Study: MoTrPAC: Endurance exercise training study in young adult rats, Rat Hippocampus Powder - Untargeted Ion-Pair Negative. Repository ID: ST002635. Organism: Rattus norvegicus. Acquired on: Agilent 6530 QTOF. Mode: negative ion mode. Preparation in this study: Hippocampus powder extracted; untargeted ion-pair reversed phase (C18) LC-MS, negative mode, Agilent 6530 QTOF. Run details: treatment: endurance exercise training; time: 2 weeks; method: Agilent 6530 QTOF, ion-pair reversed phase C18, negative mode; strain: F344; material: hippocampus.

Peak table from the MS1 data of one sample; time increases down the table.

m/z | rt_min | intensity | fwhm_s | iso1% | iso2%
673.031 | 13.69 | 2.5e3 | 11 | - | -
667.025 | 13.69 | 2.4e3 | 12 | - | -
735.046 | 13.69 | 2.3e3 | 17 | - | -
811.049 | 13.69 | 2.2e3 | 20 | 82 | -
712.053 | 13.69 | 2.2e3 | 5 | - | -
742.042 | 13.69 | 2.2e3 | 33 | - | -
762.041 | 13.69 | 2.1e3 | 22 | - | -
786.055 | 13.69 | 2.1e3 | 36 | - | -
444.162 | 13.69 | 2.0e3 | 6 | - | -
621.029 | 13.69 | 1.9e3 | 19 | - | -
736.047 | 13.69 | 1.9e3 | 13 | - | -
818.057 | 13.69 | 1.9e3 | 45 | - | -
653.022 | 13.69 | 1.9e3 | 10 | - | -
690.047 | 13.69 | 1.8e3 | 46 | - | -
714.034 | 13.69 | 1.8e3 | 19 | - | -
891.053 | 13.69 | 1.7e3 | 41 | - | -
658.036 | 13.69 | 1.6e3 | 18 | - | -
901.065 | 13.69 | 1.6e3 | 11 | - | -
917.062 | 13.69 | 1.4e3 | 10 | 92 | -
880.075 | 13.69 | 1.2e3 | 8 | - | -
892.073 | 13.69 | 1.1e3 | 7 | - | -
632.022 | 13.69 | 1.1e3 | 6 | - | -
725.039 | 13.71 | 3.1e3 | 45 | 66 | -
675.029 | 13.71 | 3.1e3 | 7 | - | -
809.047 | 13.71 | 2.4e3 | 34 | - | -
834.053 | 13.71 | 2.3e3 | 19 | - | -
703.027 | 13.71 | 2.2e3 | 12 | - | -
802.046 | 13.71 | 2.2e3 | 7 | - | -
649.019 | 13.71 | 2.1e3 | 22 | - | -
744.043 | 13.71 | 2.0e3 | 29 | - | -
754.045 | 13.71 | 1.9e3 | 35 | - | -
678.036 | 13.71 | 1.9e3 | 31 | - | -
873.054 | 13.71 | 1.9e3 | 29 | - | -
889.065 | 13.71 | 1.9e3 | 16 | - | -
830.058 | 13.71 | 1.8e3 | 31 | - | -
724.052 | 13.71 | 1.8e3 | 11 | - | -
597.013 | 13.71 | 1.8e3 | 15 | - | -
400.173 | 13.71 | 1.7e3 | 7 | - | -
746.042 | 13.71 | 1.7e3 | 28 | - | -
880.063 | 13.71 | 1.6e3 | 22 | - | -
621.016 | 13.71 | 1.5e3 | 18 | - | -
884.066 | 13.71 | 1.5e3 | 27 | - | -
887.063 | 13.71 | 1.5e3 | 13 | - | -
662.028 | 13.71 | 1.4e3 | 7 | - | -
573.007 | 13.71 | 1.2e3 | 15 | - | -
315.196 | 13.73 | 4.4e3 | 6 | - | -
737.035 | 13.73 | 3.3e3 | 10 | 46 | -
709.035 | 13.73 | 3.1e3 | 34 | 62 | -
721.040 | 13.73 | 3.0e3 | 36 | 66 | -
775.040 | 13.73 | 2.8e3 | 42 | 67 | -
853.054 | 13.73 | 2.6e3 | 16 | - | -
815.054 | 13.73 | 2.6e3 | 8 | 73 | -
749.038 | 13.73 | 2.4e3 | 5 | - | -
843.054 | 13.73 | 2.3e3 | 34 | - | -
766.047 | 13.73 | 2.1e3 | 23 | - | -
784.045 | 13.73 | 2.1e3 | 29 | - | -
788.053 | 13.73 | 2.1e3 | 31 | - | -
856.057 | 13.73 | 2.1e3 | 14 | - | -
587.014 | 13.73 | 1.9e3 | 23 | - | -
885.066 | 13.73 | 1.9e3 | 27 | - | -
772.048 | 13.73 | 1.8e3 | 21 | - | -
599.010 | 13.73 | 1.7e3 | 10 | - | -
876.075 | 13.73 | 1.7e3 | 11 | - | -
623.016 | 13.73 | 1.7e3 | 6 | - | -
840.054 | 13.73 | 1.6e3 | 31 | - | -
862.064 | 13.73 | 1.5e3 | 25 | - | -
567.013 | 13.73 | 1.3e3 | 16 | - | -
557.003 | 13.73 | 1.2e3 | 14 | - | -
908.060 | 13.73 | 1.2e3 | 17 | - | -
977.068 | 13.73 | 1.1e3 | 13 | - | -
933.060 | 13.73 | 1.1e3 | 15 | - | -
791.045 | 13.74 | 3.2e3 | 39 | - | -
757.525 | 13.74 | 2.7e3 | 6 | 64 | -
231.944 | 13.74 | 2.5e3 | 37 | - | -
705.018 | 13.74 | 2.3e3 | 7 | - | -
837.061 | 13.74 | 2.1e3 | 19 | - | -
846.059 | 13.74 | 1.9e3 | 43 | - | -
774.055 | 13.74 | 1.9e3 | 19 | - | -
720.038 | 13.74 | 1.8e3 | 22 | - | -
613.018 | 13.74 | 1.7e3 | 9 | - | -
867.058 | 13.74 | 1.7e3 | 19 | - | -
858.060 | 13.74 | 1.6e3 | 39 | - | -
898.072 | 13.74 | 1.5e3 | 10 | - | -
390.001 | 13.74 | 1.5e3 | 78 | - | -
782.057 | 13.74 | 1.5e3 | 8 | - | -
500.252 | 13.74 | 1.5e3 | 4 | - | -
903.072 | 13.74 | 1.5e3 | 12 | - | -
915.072 | 13.74 | 1.4e3 | 9 | 72 | -
967.060 | 13.74 | 1.3e3 | 12 | - | -
947.081 | 13.74 | 1.3e3 | 16 | - | -
896.064 | 13.74 | 1.2e3 | 26 | - | -
911.065 | 13.74 | 1.2e3 | 10 | - | -
874.078 | 13.74 | 1.2e3 | 8 | - | -
115.921 | 13.74 | 1.1e3 | 9 | - | -
951.071 | 13.74 | 1.1e3 | 10 | - | -
795.540 | 13.76 | 2.8e3 | 5 | - | -
814.056 | 13.76 | 2.1e3 | 33 | - | -
573.017 | 13.76 | 2.1e3 | 8 | - | -
782.042 | 13.76 | 2.0e3 | 9 | - | -
728.043 | 13.76 | 1.9e3 | 14 | - | -
